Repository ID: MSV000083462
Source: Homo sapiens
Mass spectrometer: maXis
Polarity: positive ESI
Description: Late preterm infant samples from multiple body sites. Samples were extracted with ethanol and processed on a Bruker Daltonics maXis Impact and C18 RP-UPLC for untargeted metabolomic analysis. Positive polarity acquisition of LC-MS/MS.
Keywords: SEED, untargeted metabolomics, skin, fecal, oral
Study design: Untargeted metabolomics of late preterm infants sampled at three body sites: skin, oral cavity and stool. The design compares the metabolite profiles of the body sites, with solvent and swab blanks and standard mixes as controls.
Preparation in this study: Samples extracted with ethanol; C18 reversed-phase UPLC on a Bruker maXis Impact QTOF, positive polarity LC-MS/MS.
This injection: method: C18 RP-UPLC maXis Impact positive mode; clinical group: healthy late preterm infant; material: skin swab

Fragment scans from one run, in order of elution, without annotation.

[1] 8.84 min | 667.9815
strong (>30%): 117.092 175.134 300.291 337.103 664.475

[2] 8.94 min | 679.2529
strong (>30%): 337.106 365.137
medium (5-30%): 117.091 338.109 366.141
weak (<5%): 175.134

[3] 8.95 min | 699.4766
strong (>30%): 699.478
weak (<5%): 117.090 175.133 184.073 233.176 311.296 337.107 697.496

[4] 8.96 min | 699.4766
strong (>30%): 699.477
weak (<5%): 117.091 175.132 184.074 186.124 337.107 349.182 447.294 505.338 697.471

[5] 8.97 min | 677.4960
strong (>30%): 337.106 365.138
medium (5-30%): 108.088 117.090 338.111 366.141
weak (<5%): 99.081 115.077 157.122 175.128

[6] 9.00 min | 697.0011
strong (>30%): 117.092 175.136 331.211 337.104 447.293 505.328 563.379 621.417 622.418 695.489

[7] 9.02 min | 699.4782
strong (>30%): 699.478
weak (<5%): 117.092 175.135 184.074 337.106 349.187 389.255 447.303 505.334 563.380

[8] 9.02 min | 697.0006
strong (>30%): 117.089 186.126 233.175 337.108 389.253 447.302 505.330 561.370 563.380 693.456

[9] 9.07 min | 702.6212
strong (>30%): 384.327 401.355 699.478 699.979 700.481
medium (5-30%): 385.331 665.601 666.602 698.974 700.980

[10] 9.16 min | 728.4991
strong (>30%): 728.499
medium (5-30%): 725.497 725.826 726.163
weak (<5%): 117.091 175.132 389.257 505.341 724.972 726.495

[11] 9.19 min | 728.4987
strong (>30%): 728.499
medium (5-30%): 725.832
weak (<5%): 117.092 157.102 447.296 505.336 725.498 726.167 726.499 726.842

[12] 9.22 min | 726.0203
strong (>30%): 117.093 186.122 337.107 389.251 447.302 505.334 563.382 621.431 679.464 724.486

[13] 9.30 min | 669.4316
strong (>30%): 669.433
medium (5-30%): 264.267 646.426 646.925 667.410
weak (<5%): 282.285

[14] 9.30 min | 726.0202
strong (>30%): 175.134 337.106 447.296 563.368 723.391 724.410

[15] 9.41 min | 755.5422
strong (>30%): 117.092 157.104 175.132 184.070 447.296 448.298 505.337 563.380 679.471 737.502

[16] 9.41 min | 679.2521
strong (>30%): 337.106 365.137
medium (5-30%): 338.112 366.139 677.467
weak (<5%): 677.400

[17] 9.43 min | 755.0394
strong (>30%): 157.107 175.131 186.125 233.173 331.211 389.251 447.292 505.329 506.344 621.415

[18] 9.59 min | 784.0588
strong (>30%): 117.093 157.104 175.130 389.251 447.298 505.339 563.380 621.426 679.455 737.501

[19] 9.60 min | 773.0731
strong (>30%): 117.091 175.134 186.125 389.251 447.295 505.337 563.380 621.418 679.464 737.503

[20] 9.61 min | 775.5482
strong (>30%): 117.092 175.135 186.125 389.252 447.294 505.336 563.376 621.417 679.458 737.502

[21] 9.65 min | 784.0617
strong (>30%): 157.124 175.131 186.117 331.212 337.104 389.251 447.291 505.339 563.374 679.461

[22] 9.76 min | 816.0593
strong (>30%): 816.063
medium (5-30%): 814.555
weak (<5%): 175.133 186.126 337.108 389.251 447.303 563.376 621.414 679.466

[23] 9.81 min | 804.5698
strong (>30%): 117.092 175.133 186.125 389.252 447.295 505.334 563.378 621.422 679.456 737.504

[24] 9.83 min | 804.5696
strong (>30%): 117.092 175.134 186.125 389.251 447.294 505.336 563.377 621.421 679.461 737.508

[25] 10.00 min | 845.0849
strong (>30%): 845.083
medium (5-30%): 843.576
weak (<5%): 447.293 505.339 621.419 679.458 795.542

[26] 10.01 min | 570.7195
strong (>30%): 570.717
medium (5-30%): 174.075
weak (<5%): 175.072 203.094 232.114 233.113 249.062 251.057 568.506 569.044

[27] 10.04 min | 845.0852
strong (>30%): 845.084
weak (<5%): 99.081 115.076 117.094 175.128 447.291 563.362 679.457 843.584

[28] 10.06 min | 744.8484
strong (>30%): 744.846
medium (5-30%): 117.092 496.339

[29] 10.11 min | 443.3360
strong (>30%): 443.334
medium (5-30%): 441.322

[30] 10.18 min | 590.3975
strong (>30%): 590.400
weak (<5%): 204.088 389.245

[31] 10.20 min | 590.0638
strong (>30%): 590.067
weak (<5%): 184.079 203.095 204.086 232.115 233.109 249.063 262.134 300.152 310.310

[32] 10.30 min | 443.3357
strong (>30%): 443.334
medium (5-30%): 441.321
weak (<5%): 351.840 399.234

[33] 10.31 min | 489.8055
strong (>30%): 487.363
medium (5-30%): 381.804

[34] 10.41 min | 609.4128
strong (>30%): 609.412
weak (<5%): 117.090 155.078 174.073 203.093 232.112 233.112 249.062 447.298 467.306

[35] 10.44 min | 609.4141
strong (>30%): 609.412
weak (<5%): 117.093 155.078 174.073 175.130 203.094 232.113 261.137 389.259 447.293

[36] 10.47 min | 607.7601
strong (>30%): 174.071 175.133 203.088 204.090 232.113 233.113 249.066 261.136 389.246 605.414

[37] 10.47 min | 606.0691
strong (>30%): 117.089 155.077 174.072 232.111 389.253 438.286 447.296 496.331 497.337 505.331

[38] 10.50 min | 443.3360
strong (>30%): 443.334
medium (5-30%): 133.974 441.315

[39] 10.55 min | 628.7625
strong (>30%): 628.759
medium (5-30%): 203.092 286.886 625.035

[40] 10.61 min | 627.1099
strong (>30%): 624.034
medium (5-30%): 542.011 623.029 625.037
weak (<5%): 203.092 478.002 560.024

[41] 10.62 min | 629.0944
strong (>30%): 629.095
weak (<5%): 174.074 175.136 203.096 261.127 286.886 438.290 447.295 505.335 621.419

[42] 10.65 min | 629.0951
strong (>30%): 629.096
weak (<5%): 99.080 117.092 175.069 204.091 389.253 438.288 447.295 467.310 563.382

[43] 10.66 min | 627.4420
strong (>30%): 624.036
medium (5-30%): 203.091 389.249 447.292 542.010 563.378 623.033 625.034
weak (<5%): 174.072 467.306

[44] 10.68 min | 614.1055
strong (>30%): 99.082 108.087 115.075 117.092 137.107 157.123 166.126 175.133 389.252 447.292

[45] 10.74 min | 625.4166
strong (>30%): 622.030
medium (5-30%): 540.007 623.033
weak (<5%): 477.988 558.017

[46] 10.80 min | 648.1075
strong (>30%): 337.104 648.106
weak (<5%): 175.134 338.109 447.288

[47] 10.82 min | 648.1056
strong (>30%): 648.109
medium (5-30%): 337.106
weak (<5%): 117.092 174.071 338.112 389.252 409.263 447.298 496.335 621.422

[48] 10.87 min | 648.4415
strong (>30%): 648.441
medium (5-30%): 337.106
weak (<5%): 174.071 338.108 438.286 447.294 467.308 505.334 563.377 621.414

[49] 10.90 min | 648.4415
strong (>30%): 648.442
medium (5-30%): 337.105
weak (<5%): 338.110 380.248 389.253 409.269 409.763 447.291 505.335 563.377

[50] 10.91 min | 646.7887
strong (>30%): 117.091 157.103 203.093 232.114 337.106 389.250 409.268 438.289 438.783 505.337

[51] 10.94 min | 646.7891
strong (>30%): 174.075 337.105 380.244 389.251 409.265 438.287 447.295 563.376 621.418
medium (5-30%): 380.749

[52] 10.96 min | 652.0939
strong (>30%): 337.105 648.443 648.776 649.111
medium (5-30%): 649.442 649.780
weak (<5%): 338.107 648.108

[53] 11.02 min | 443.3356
strong (>30%): 443.335
weak (<5%): 441.316

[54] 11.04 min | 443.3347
strong (>30%): 443.336
weak (<5%): 441.320

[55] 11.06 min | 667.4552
strong (>30%): 667.453
weak (<5%): 232.113 438.285 445.285 447.300 496.332 505.332 563.375 621.422 664.477

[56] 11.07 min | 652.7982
strong (>30%): 337.105
medium (5-30%): 108.088 115.075 137.103 338.107 389.252 447.294 563.372 649.107 649.449

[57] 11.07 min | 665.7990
strong (>30%): 175.134 232.114 389.253 438.281 496.327 505.347 663.467
medium (5-30%): 380.757 447.309

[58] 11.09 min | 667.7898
strong (>30%): 667.789
weak (<5%): 380.246 389.255 409.269 438.290 447.288 467.304 496.331 505.337 563.380

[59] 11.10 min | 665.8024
strong (>30%): 117.092 232.109 313.197 389.253 409.265 438.292 447.292 505.330 525.349 663.470

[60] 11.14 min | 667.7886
strong (>30%): 667.789
weak (<5%): 389.248 409.267 438.289 447.296 467.311 496.329 525.348 563.373 621.420

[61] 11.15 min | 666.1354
strong (>30%): 174.071 380.248 389.253 409.268 438.290 438.790 447.295 467.311 563.379 621.414

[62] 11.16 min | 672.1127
strong (>30%): 668.458 668.792 669.122
medium (5-30%): 117.092 286.884 288.881 307.105 621.429 668.122 669.425

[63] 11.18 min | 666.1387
strong (>30%): 117.090 380.245 389.251 409.269 438.291 447.293 505.337 563.376 621.416 663.470

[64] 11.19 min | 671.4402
strong (>30%): 667.790 668.123 668.457
medium (5-30%): 667.453 668.792 669.127
weak (<5%): 203.094

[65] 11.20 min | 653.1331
strong (>30%): 108.087 337.104
medium (5-30%): 87.045 115.076 117.089 157.123 233.180 338.107 447.296 505.338

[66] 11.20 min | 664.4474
strong (>30%): 117.091 380.248 389.250 409.264 438.288 438.797 447.292 467.310 467.810 621.417

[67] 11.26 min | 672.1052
strong (>30%): 668.124 668.458 668.791
medium (5-30%): 209.029 233.175 286.882 563.377 669.127 669.424 672.112

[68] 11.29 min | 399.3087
strong (>30%): 399.308
medium (5-30%): 115.964 133.976 352.679 353.181
weak (<5%): 116.974 117.962 248.072

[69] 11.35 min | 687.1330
strong (>30%): 687.139
weak (<5%): 117.090 186.125 313.201 337.106 409.266 447.293 467.305 679.462 680.466

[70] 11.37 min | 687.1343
strong (>30%): 687.137
medium (5-30%): 409.268
weak (<5%): 380.246 389.253 438.287 447.291 467.302 496.330 505.333 564.378

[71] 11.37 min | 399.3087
strong (>30%): 399.309
medium (5-30%): 115.965 116.974 133.975
weak (<5%): 135.969 352.678

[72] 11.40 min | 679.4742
strong (>30%): 337.106 365.136
medium (5-30%): 351.227 366.141 380.249 438.288 438.789 447.295 467.311 677.408

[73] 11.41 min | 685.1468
strong (>30%): 389.255 409.264 438.292 447.292 467.308 496.324 496.832 621.423 679.464 680.458

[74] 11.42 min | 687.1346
strong (>30%): 687.136
weak (<5%): 409.268 438.292 447.285 467.307 496.331 505.337 525.352 621.423 679.460

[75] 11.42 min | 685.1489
strong (>30%): 380.248 389.255 409.264 438.286 447.291 467.309 496.329 505.331 563.380 621.415

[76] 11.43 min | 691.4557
strong (>30%): 687.804 688.138
medium (5-30%): 423.192 687.128 687.466 688.471 688.792
weak (<5%): 87.046 249.061 447.298

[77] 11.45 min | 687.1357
strong (>30%): 687.136
weak (<5%): 380.244 389.252 438.284 447.298 467.313 505.336 525.351 621.422 679.463

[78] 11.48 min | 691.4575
strong (>30%): 687.804 688.142
medium (5-30%): 621.421 687.472 688.059 688.471 688.808
weak (<5%): 423.193 679.454 687.147

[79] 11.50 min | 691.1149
strong (>30%): 687.471 687.806
medium (5-30%): 687.137 688.137 688.472
weak (<5%): 688.816

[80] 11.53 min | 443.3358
strong (>30%): 443.334
medium (5-30%): 399.239
weak (<5%): 315.095

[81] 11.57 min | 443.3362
strong (>30%): 443.334
medium (5-30%): 333.111

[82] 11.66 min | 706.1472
strong (>30%): 365.139 706.145
weak (<5%): 366.138 380.241 447.291 467.313 496.337 505.338 525.361 679.460

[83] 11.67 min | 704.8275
strong (>30%): 365.136
medium (5-30%): 157.124 366.147 380.249 438.284 447.293 467.304 505.339 563.376 621.422

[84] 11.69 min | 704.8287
strong (>30%): 365.138 366.136 389.250 409.264 438.288 447.297 467.314 496.332 679.460
medium (5-30%): 505.334

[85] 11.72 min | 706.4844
strong (>30%): 706.484
medium (5-30%): 365.137
weak (<5%): 117.091 366.142 438.287 447.294 467.311 496.327 525.354 621.421

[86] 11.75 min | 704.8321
strong (>30%): 365.138 389.254 409.269 438.289 447.297 467.308 496.332 525.354 563.373 621.413

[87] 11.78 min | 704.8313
strong (>30%): 365.136 409.267 438.294 438.789 447.294 467.308 467.810 496.333 563.373 621.413

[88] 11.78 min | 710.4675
strong (>30%): 706.817 707.153 707.485
medium (5-30%): 365.133 706.486 707.819
weak (<5%): 366.143 706.145

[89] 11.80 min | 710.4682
strong (>30%): 706.817 707.153
medium (5-30%): 365.136 706.482 707.486 707.818
weak (<5%): 706.155

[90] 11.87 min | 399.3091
strong (>30%): 399.309
medium (5-30%): 115.964 117.959 133.975 151.985 397.291

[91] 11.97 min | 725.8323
strong (>30%): 725.828
weak (<5%): 706.175

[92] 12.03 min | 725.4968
strong (>30%): 725.494
medium (5-30%): 389.256 723.500
weak (<5%): 467.304 505.337

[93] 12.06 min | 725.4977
strong (>30%): 725.496
weak (<5%): 496.330 723.831

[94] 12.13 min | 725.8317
strong (>30%): 725.829
weak (<5%): 157.103 190.901 409.265 409.762 438.289 438.789 447.295 525.351 679.461

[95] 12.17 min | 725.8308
strong (>30%): 725.829
weak (<5%): 158.965 226.949 252.875 306.894 317.900 320.864 388.853 447.292 467.814

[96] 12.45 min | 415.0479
strong (>30%): 105.034 149.059
medium (5-30%): 150.063 150.984 168.994 195.010 212.984 230.994 239.001 283.026
